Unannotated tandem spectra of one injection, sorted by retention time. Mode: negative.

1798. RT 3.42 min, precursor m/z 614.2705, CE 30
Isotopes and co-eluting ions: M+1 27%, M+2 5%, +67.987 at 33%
281.2488:100 478.2940:28

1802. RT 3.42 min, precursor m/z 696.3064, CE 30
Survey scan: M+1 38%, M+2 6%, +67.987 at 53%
104.1051:4 110.1191:4 146.9611:37 174.9560:100 223.1884:4 243.1474:5 309.0450:5 409.7636:6 538.9705:4 652.6543:4

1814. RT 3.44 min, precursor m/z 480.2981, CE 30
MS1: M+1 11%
255.2331:3 281.2488:56 282.2522:55 283.2551:100

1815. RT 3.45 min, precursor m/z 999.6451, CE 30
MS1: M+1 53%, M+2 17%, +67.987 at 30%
281.2487:100 478.2945:15

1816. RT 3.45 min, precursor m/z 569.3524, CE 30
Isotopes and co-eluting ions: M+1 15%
281.2489:42 282.2520:100 283.2551:55 284.2578:46 509.3329:16

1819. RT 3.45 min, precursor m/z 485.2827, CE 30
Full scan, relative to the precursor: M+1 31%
132.9789:1 191.2296:1 266.0851:1 266.2707:1 277.0544:1 370.3413:1 407.1290:1 419.4862:1 485.2829:100

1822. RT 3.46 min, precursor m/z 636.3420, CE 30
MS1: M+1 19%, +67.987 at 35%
109.8776:8 112.9855:100 113.9887:15 114.9895:12 132.9237:10 134.1404:9 281.2487:16 281.9359:11 379.1945:11 452.0214:11 545.3600:10 573.8868:13 616.6977:13

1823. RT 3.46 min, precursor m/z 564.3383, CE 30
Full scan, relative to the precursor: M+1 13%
148.8219:3 148.8296:6 148.8382:4 224.0695:4 279.2331:100 504.3105:14

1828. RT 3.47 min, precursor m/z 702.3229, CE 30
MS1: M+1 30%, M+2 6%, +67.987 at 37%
112.9855:100 281.2486:5

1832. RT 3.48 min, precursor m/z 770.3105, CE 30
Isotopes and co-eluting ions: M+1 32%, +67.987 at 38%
112.9855:100 115.8411:4 135.1747:4 180.9729:11 226.8588:4 265.9928:5 370.8614:4 412.9060:5 500.9201:4 759.0032:4

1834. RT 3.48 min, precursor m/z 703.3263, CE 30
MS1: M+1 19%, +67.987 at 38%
112.9855:100 113.0572:4 113.9890:7 171.9740:4 176.0217:5

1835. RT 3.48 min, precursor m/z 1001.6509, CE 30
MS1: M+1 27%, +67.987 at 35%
194.9087:9 264.9413:8 270.9190:9 281.2486:99 282.2519:100 283.2549:29 395.9491:8 478.2951:14 479.2970:18 685.4019:10 741.9357:8

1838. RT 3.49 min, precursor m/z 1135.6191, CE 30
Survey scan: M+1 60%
112.9852:9 126.9588:9 281.2329:13 281.2487:100 313.1771:9 343.2221:10 350.7186:9 406.8354:8 407.9102:10 470.8039:8 475.5446:10 478.2942:86 976.1533:10

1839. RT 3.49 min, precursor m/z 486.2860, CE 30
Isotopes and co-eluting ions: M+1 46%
148.8100:4 148.8190:5 148.8274:10 148.8369:12 148.8456:6 148.8545:5 148.8628:3 148.8787:4 148.8961:3 363.3544:3 486.2863:100

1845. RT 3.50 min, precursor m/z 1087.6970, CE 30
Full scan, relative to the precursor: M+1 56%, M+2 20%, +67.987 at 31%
223.0067:3 281.2488:100 506.3253:45

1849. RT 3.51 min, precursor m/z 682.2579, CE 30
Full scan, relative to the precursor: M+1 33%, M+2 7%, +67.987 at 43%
112.9855:6 165.9123:3 226.9839:4 281.2488:100 319.3064:3 346.7303:3 478.2940:47 567.6160:3 599.5803:3

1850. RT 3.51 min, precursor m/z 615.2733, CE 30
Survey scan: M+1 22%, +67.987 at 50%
96.9695:5 120.9781:5 134.0798:4 165.2007:4 281.2489:55 282.2523:100 343.2542:5 409.3173:5 423.1989:6 479.2971:37 553.3289:5

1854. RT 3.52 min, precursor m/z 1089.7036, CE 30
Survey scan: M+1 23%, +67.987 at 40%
104.0951:30 118.9852:24 129.9832:24 181.1019:26 256.1441:30 265.8378:27 281.2489:94 282.2518:100 328.1991:31 369.0582:24 405.9469:28 449.3776:26 487.7887:30 489.1772:28 506.3230:32 507.3282:28 584.4385:26

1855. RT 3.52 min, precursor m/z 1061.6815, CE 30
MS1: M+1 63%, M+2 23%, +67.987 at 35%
148.8296:100 181.9276:21 221.0023:20 281.2481:70 308.1141:21 424.8601:22 453.3350:24

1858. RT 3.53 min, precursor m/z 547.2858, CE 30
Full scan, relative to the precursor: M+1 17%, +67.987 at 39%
281.2489:33 282.2521:100 479.2977:9

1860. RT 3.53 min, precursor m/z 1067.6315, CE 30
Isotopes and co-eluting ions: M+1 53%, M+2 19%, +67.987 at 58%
81.8937:4 95.9914:5 110.0778:5 140.9596:5 169.9428:5 213.9592:5 281.2488:100 310.8860:5 409.3080:9 410.3129:6 478.2938:48 525.1625:5 671.9860:5

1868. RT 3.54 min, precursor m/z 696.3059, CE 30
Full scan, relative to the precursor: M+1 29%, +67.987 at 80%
80.9895:5 95.0899:6 116.9623:5 146.9608:25 151.9755:6 174.9560:100 185.1259:6 312.7980:6 405.2837:6 429.3235:7 445.2170:6

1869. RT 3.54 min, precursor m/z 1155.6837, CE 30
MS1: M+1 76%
82.0747:37 112.9853:100 223.1149:37 281.2490:68 305.9628:33 309.9848:45 403.9529:37 406.3852:49 420.1899:38 447.5270:38 546.2729:43 747.9122:50 993.1389:60 1104.9099:47

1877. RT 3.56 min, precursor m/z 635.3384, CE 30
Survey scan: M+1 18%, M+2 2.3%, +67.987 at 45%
112.9855:100 113.9887:8 156.9057:4 254.0945:3 282.2515:4 336.2650:3 405.3851:3

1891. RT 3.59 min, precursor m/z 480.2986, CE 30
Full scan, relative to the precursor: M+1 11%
152.9957:4 196.0381:4 281.2487:58 282.2521:53 283.2551:100

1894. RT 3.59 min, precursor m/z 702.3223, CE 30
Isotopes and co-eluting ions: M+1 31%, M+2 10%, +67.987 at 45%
112.9855:100 281.2488:5

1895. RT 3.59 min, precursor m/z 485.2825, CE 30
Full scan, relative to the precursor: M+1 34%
93.1297:1 214.0368:1 221.1316:1 226.0688:1 464.0385:1 485.2828:100

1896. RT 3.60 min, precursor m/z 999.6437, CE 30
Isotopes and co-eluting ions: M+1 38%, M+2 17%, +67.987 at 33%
281.2487:100 409.3075:4 478.2942:23

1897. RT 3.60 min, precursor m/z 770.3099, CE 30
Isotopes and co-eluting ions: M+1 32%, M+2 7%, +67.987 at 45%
83.0820:3 112.9855:100 180.9728:11 284.0536:3 441.8285:3 625.8618:3 638.8290:3

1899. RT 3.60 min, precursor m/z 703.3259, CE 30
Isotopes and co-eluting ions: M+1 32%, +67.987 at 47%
84.9083:5 112.9855:100 113.9886:7 114.1211:6 219.9463:5 386.4280:5 409.0125:5

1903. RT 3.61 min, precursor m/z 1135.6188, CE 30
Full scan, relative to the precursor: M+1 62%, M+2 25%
130.0621:10 148.8088:18 148.8177:27 148.8268:35 148.8372:44 148.8467:24 148.8480:17 148.8552:21 218.1228:10 281.2483:83 409.3070:13 419.0958:10 478.2935:100 520.4799:10 521.9246:11 546.1344:11 856.1590:12

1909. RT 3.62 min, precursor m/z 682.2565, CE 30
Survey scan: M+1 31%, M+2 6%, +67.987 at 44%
102.9566:5 112.9855:12 147.1877:4 150.1566:4 154.0838:3 196.0382:8 281.2488:100 410.3120:7 461.3711:5 478.2940:82 579.2092:4

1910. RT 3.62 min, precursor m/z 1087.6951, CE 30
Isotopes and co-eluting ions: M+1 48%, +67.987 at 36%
112.0203:4 119.9394:4 120.1173:4 256.7315:4 281.2488:100 409.2481:5 424.6922:4 506.3259:77 537.9841:4 867.9061:4 1006.5408:5

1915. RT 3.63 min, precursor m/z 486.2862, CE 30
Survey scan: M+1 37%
77.0998:3 224.0124:3 224.8186:3 260.0316:3 486.2862:100

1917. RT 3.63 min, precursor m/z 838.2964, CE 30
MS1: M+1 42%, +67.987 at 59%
112.9855:100 180.9731:22 182.0954:7 243.0202:7 291.7360:7 463.9483:7 465.5191:7 831.8641:9

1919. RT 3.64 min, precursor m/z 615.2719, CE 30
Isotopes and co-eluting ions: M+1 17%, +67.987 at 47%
121.1488:6 148.8126:9 148.8185:11 148.8242:12 148.8297:24 148.8369:21 148.8424:14 148.8482:13 190.1184:8 192.9332:6 203.2578:7 241.8937:6 281.2488:61 282.2520:100 443.0285:7 479.2966:83 517.2683:7 571.7617:8

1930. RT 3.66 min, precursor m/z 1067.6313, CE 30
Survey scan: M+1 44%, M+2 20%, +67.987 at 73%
103.0542:5 159.1627:4 230.8597:5 281.2487:100 409.3071:9 410.3119:9 478.2943:82 655.9760:6 672.2483:6 963.6502:5 1014.4523:5

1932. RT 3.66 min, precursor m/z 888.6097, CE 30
141.0218:4 257.0697:4 281.2487:100 386.2081:4 410.3871:4 475.8535:5 478.2942:29 681.2652:4 717.9911:5 819.1558:5

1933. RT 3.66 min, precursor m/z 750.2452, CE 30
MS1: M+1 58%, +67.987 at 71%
112.9852:21 260.7212:8 281.2490:59 478.2953:100 624.5049:9

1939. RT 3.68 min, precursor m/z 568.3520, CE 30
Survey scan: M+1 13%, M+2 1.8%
224.0695:9 225.0726:3 281.2487:96 282.2521:95 283.2551:100 506.3259:4 507.3287:5 508.3316:49

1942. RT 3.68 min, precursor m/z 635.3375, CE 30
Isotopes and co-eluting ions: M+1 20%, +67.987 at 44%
112.9855:100 113.9886:10 142.0907:3 143.0863:3 281.2476:4 282.2513:5 365.3618:3 396.6732:3 463.1724:3 487.2887:4 492.8158:3

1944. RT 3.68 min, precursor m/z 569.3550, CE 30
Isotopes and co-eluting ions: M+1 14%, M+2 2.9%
100.9335:4 190.2101:4 195.0549:4 199.9651:4 224.0694:5 281.2489:29 282.2520:100 283.2552:53 284.2579:31 359.0117:4 415.0054:5 485.2829:4 508.3306:6 509.3342:30

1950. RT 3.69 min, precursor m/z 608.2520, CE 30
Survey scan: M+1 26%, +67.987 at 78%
112.9853:35 136.8839:13 196.0378:23 247.0228:13 279.9908:24 298.0014:37 348.0624:14 401.1790:19 440.8480:14 445.1682:14 485.2825:19 494.2636:20 562.2461:100 594.4471:13

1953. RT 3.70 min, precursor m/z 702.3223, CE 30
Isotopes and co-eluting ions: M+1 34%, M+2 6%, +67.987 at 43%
112.9855:100 281.2481:3

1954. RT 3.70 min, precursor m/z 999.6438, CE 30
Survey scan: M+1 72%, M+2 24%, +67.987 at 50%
196.0379:5 281.2487:100 478.2940:36

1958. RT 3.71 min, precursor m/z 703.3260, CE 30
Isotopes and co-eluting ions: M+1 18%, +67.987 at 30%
83.0888:6 112.9855:100 378.7756:5 459.7188:5 507.3285:9

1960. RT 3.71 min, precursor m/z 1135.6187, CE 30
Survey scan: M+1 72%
130.0161:8 137.8509:8 164.0863:9 281.2486:56 360.1200:9 407.0295:9 478.2943:100 507.9990:12 641.9590:10 843.2208:9 1069.9969:9

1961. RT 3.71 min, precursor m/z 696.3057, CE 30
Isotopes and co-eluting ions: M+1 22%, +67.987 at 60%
76.0704:6 81.9478:6 108.8471:5 139.1203:5 146.9611:45 174.9560:100 305.9630:6 408.8929:8 539.2923:6

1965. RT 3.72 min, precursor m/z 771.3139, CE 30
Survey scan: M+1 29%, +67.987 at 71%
112.9856:100 122.8718:11 272.3382:12 414.3184:12 480.0976:12 524.8803:11 543.1160:13 595.9254:13 633.5458:10

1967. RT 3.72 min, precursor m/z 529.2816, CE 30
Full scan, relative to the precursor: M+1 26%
139.0482:21 148.8074:30 148.8159:62 148.8252:73 148.8353:100 148.8442:54 148.8538:42 185.8239:23 286.3081:19 409.3074:51 424.4467:24 475.0186:23

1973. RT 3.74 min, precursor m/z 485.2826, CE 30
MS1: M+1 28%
84.8751:1 104.9153:1 116.9555:1 244.1840:1 252.0902:1 338.4145:1 485.2829:100

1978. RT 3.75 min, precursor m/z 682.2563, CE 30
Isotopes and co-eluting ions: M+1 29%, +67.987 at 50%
112.9852:11 123.0382:3 138.0728:4 169.2080:4 196.0379:8 271.0245:4 281.2488:100 385.9918:3 409.9892:4 478.2946:81

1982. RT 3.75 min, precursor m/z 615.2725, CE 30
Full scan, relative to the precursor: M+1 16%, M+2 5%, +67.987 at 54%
80.0336:6 104.0890:6 128.0505:7 172.1460:6 195.0985:6 196.0385:7 277.7669:6 281.2483:53 282.2521:100 478.2968:9 479.2971:89

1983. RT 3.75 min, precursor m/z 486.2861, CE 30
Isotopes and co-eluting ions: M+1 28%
89.8729:3 101.8901:3 112.0810:3 148.8086:4 148.8146:4 148.8204:6 148.8260:6 148.8321:15 148.8382:6 148.8440:6 148.8499:4 148.8615:4 193.2166:3 212.1731:3 241.8896:3 353.3611:3 362.7709:3 486.2863:100

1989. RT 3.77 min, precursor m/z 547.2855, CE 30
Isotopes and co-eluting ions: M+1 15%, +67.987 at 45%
196.0380:7 214.0485:5 281.2489:45 282.2521:100 479.2978:25

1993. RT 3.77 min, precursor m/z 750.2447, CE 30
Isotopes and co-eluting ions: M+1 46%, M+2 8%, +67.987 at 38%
112.9852:17 129.0961:8 134.0456:6 148.8788:6 157.8186:7 158.1621:7 196.0381:9 201.2283:7 229.8802:7 281.2488:56 349.2368:10 390.2727:6 478.2939:100 523.0239:7 628.3315:8

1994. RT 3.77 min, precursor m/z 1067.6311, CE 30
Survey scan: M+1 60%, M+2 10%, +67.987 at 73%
116.1026:8 175.8951:9 176.9242:8 276.1998:9 281.2486:100 359.1215:10 406.4532:14 406.4825:11 478.2943:94 530.7921:11 533.7432:10 807.3751:10

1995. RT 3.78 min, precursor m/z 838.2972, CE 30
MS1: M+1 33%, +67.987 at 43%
75.0247:7 110.9296:7 112.9855:100 180.9733:16 248.9603:15 251.0125:8 295.8635:7 406.1180:7 407.2464:7 407.2865:8 415.0307:7 419.4611:8 602.6368:7

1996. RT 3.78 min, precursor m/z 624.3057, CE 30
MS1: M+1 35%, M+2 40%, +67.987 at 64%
79.9810:9 102.9569:100 115.0409:10 122.9861:10 220.7838:12 271.3208:10 281.2486:10 315.0408:13

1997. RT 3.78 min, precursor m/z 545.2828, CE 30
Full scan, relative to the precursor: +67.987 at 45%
127.0511:5 129.1356:5 145.0612:4 200.9616:5 296.0846:5 379.1426:6 401.9608:4 409.3071:100 434.4821:5

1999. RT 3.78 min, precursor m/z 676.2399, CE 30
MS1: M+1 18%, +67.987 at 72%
112.9855:26 137.0391:14 148.8139:25 148.8217:40 148.8306:70 148.8403:47 148.8484:35 148.8574:23 208.9699:14 209.1042:13 217.7850:16 298.0007:26 411.2076:36 527.9467:18 562.2466:100

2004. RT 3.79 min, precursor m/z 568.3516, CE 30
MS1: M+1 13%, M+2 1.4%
224.0699:8 225.0727:4 242.0800:4 281.2487:93 282.2521:90 283.2551:100 507.3296:3 508.3312:40

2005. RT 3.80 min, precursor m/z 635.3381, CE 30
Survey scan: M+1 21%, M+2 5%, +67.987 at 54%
112.9856:100 113.9889:8 115.9618:4 160.1872:4 213.1079:3 271.0216:4 452.7978:4

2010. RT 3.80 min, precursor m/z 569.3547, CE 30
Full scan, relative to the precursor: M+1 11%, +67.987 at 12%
91.9942:10 154.8296:11 168.1634:11 194.2176:11 281.2494:41 282.2525:100 283.2549:69 284.2579:52 407.1489:13 509.3359:42

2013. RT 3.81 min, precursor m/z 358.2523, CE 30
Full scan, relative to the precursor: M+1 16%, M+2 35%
154.0628:88 201.0658:69 328.0166:100 349.6835:92

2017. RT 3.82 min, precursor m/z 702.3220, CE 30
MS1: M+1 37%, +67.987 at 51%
112.9855:100 180.9732:3 281.2488:4

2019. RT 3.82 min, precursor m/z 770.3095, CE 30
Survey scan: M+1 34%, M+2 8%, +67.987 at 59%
82.9885:3 112.9855:100 114.9044:3 163.9583:3 180.9729:10 233.8795:4 269.3127:3 348.6758:3 362.0830:3 731.9565:4

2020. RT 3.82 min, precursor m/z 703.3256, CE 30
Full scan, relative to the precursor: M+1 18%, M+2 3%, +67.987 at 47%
79.0471:6 107.1185:6 112.9856:100 113.9885:12 131.0718:6 153.8431:6 155.8798:6 235.8303:6 324.2190:7 390.6895:7 420.1756:7 656.5724:7 696.0476:7

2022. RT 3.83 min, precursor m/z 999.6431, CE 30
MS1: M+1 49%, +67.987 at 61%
80.0614:4 94.9819:5 106.9345:5 191.9570:4 196.0373:6 200.9987:4 229.7698:4 281.2487:100 377.9818:4 392.9258:4 414.9506:5 478.2934:26 551.5890:5

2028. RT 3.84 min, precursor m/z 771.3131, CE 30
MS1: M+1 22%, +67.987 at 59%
112.9856:100 115.0257:8 292.7498:10 316.8127:10 398.9612:10 465.8107:10 467.8832:9 546.7741:11 659.3503:11 679.5486:9 738.6612:11

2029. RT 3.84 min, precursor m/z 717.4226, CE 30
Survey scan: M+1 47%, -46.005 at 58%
177.0767:8 277.1812:8 291.7952:5 328.0337:5 395.2438:100 408.9127:6 459.8168:5 506.2409:6

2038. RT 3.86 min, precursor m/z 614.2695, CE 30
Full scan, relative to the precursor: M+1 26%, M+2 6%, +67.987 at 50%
196.0379:6 214.0484:3 281.2488:100 410.3106:4 478.2941:60

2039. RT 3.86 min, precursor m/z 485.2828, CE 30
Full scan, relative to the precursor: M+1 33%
82.9079:1 157.1616:1 197.1130:1 447.4500:1 485.2828:100

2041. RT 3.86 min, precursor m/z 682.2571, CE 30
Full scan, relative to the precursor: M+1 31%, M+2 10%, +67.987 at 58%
112.9853:11 196.0385:9 216.7464:3 238.1281:4 281.2488:100 310.1336:3 409.1983:3 410.4970:3 478.2945:77

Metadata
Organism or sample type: Helicoverpa armigera
Acquired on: Thermo Fusion Tribrid Orbitrap
Preparation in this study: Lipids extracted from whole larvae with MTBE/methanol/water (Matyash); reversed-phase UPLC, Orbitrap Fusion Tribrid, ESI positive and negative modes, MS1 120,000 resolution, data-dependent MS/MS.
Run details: medium: artificial diet; treatment: artificial diet with rCanPI-7 protease inhibitor; time: mid response (12-24 h); material: whole larvae; method: negative mode
Study: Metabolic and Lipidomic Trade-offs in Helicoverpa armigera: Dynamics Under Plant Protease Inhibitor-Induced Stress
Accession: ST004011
